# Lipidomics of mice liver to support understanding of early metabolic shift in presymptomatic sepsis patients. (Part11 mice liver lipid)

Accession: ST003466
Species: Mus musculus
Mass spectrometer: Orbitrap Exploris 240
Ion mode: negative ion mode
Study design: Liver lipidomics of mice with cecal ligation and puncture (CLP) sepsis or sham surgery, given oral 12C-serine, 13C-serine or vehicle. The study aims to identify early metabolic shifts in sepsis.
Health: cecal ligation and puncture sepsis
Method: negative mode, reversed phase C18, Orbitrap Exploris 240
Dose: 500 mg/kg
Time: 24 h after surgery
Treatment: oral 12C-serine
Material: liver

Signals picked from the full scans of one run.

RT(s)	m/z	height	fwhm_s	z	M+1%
836	903.633	1.1e5	5	1	50
836	1043.620	1.0e5	5	1	57
836	723.593	1.0e5	4	1	55
836	1117.626	7.9e4	3	1	43
836	1111.607	7.2e4	5	1	67
836	971.620	7.2e4	3	1	44
836	862.664	6.4e4	3	1	52
836	998.633	5.4e4	3	-	-
836	1179.593	5.3e4	6	-	-
836	930.648	5.0e4	5	-	-
837	877.704	4.9e4	5	-	-
840	207.837	6.8e4	41	-	-
841	656.576	2.6e5	4	-	-
841	657.579	2.0e5	4	1	53
841	679.581	1.9e5	4	-	-
841	683.594	1.8e5	4	1	49
841	734.591	1.8e5	4	1	46
841	640.588	1.6e5	4	1	57
841	653.565	7.7e4	3	-	-
841	708.575	6.3e4	4	-	-
841	780.581	6.2e4	3	1	69
841	705.576	4.9e4	5	1	58
842	637.589	1.2e5	6	1	41
842	630.559	1.1e5	5	1	38
842	654.579	6.8e4	5	1	41
842	650.566	5.5e4	5	1	62
842	627.559	5.3e4	7	-	-
844	240.929	5.5e4	24	-	-
845	720.371	2.3e5	4	1	39
845	710.632	9.3e4	6	1	47
845	700.601	6.8e4	5	1	65
846	692.620	2.4e5	4	1	55
846	792.581	1.3e5	4	1	47
846	709.610	1.0e5	5	-	-
846	705.600	1.0e5	3	1	67
847	642.560	2.6e5	4	1	46
847	665.566	1.6e5	3	1	45
847	682.590	1.3e5	4	-	-
847	760.607	8.8e4	4	1	39
847	566.835	7.3e4	30	-	-
847	720.575	1.6e5	4	1	48
847	910.659	7.3e4	4	-	-
848	842.672	2.3e5	4	1	52
848	832.644	1.2e5	4	1	51
851	679.368	6.9e4	28	-	-
852	668.575	2.1e5	4	-	-
852	746.591	1.6e5	4	1	67
852	695.594	1.3e5	4	-	-
852	649.513	5.2e4	5	1	42
853	849.662	2.6e5	5	1	54
853	1063.652	2.6e5	5	1	63
853	917.649	2.1e5	5	1	63
853	989.647	2.1e5	5	1	50
853	1125.622	1.3e5	5	1	57
853	876.680	1.3e5	5	1	51
853	944.665	1.1e5	5	1	49
853	1131.640	1.1e5	5	1	62
853	943.650	8.7e4	5	-	-
853	1193.612	8.2e4	5	1	84
853	1012.650	7.9e4	5	-	-
853	973.671	7.6e4	5	1	61
853	1079.628	6.4e4	4	1	91
853	911.654	6.2e4	6	1	78
853	1043.652	6.0e4	3	-	-
853	1047.608	5.9e4	5	1	44
853	1001.616	5.7e4	4	1	88
853	1121.611	5.5e4	5	1	67
853	1057.634	1.7e5	5	1	61
853	985.636	1.5e5	5	1	57
853	1053.624	8.8e4	5	-	-
853	1011.640	7.5e4	5	-	-
853	806.626	5.2e4	7	-	-
853	1199.627	4.9e4	5	1	66
854	677.545	6.2e4	7	-	-
854	1261.598	5.3e4	5	-	-
855	684.547	1.1e5	3	-	-
855	807.488	7.4e4	5	1	57
855	766.401	1.6e5	4	1	48
855	756.373	1.6e5	5	1	34
855	752.534	1.1e5	4	-	-
855	675.515	8.2e4	4	1	50
855	702.534	8.1e4	5	1	45
855	254.917	7.8e4	184	-	-
855	801.512	7.5e4	5	-	-
857	371.901	5.3e4	28	-	-
860	215.868	5.5e4	10	-	-
861	370.886	8.0e4	73	-	-
861	492.898	7.2e4	19	-	-
861	508.876	1.7e5	83	-	-
861	436.877	1.3e5	59	-	-
861	708.826	8.6e4	10	-	-
862	791.536	2.4e5	4	1	42
862	582.880	2.1e5	52	-	-
862	646.613	1.7e5	4	-	-
862	300.902	1.4e5	94	-	-
862	644.850	1.3e5	14	-	-
862	726.540	1.2e5	4	1	58
862	424.911	1.1e5	6	-	-
862	227.494	1.1e5	4	-	-
862	395.908	9.9e4	90	-	-
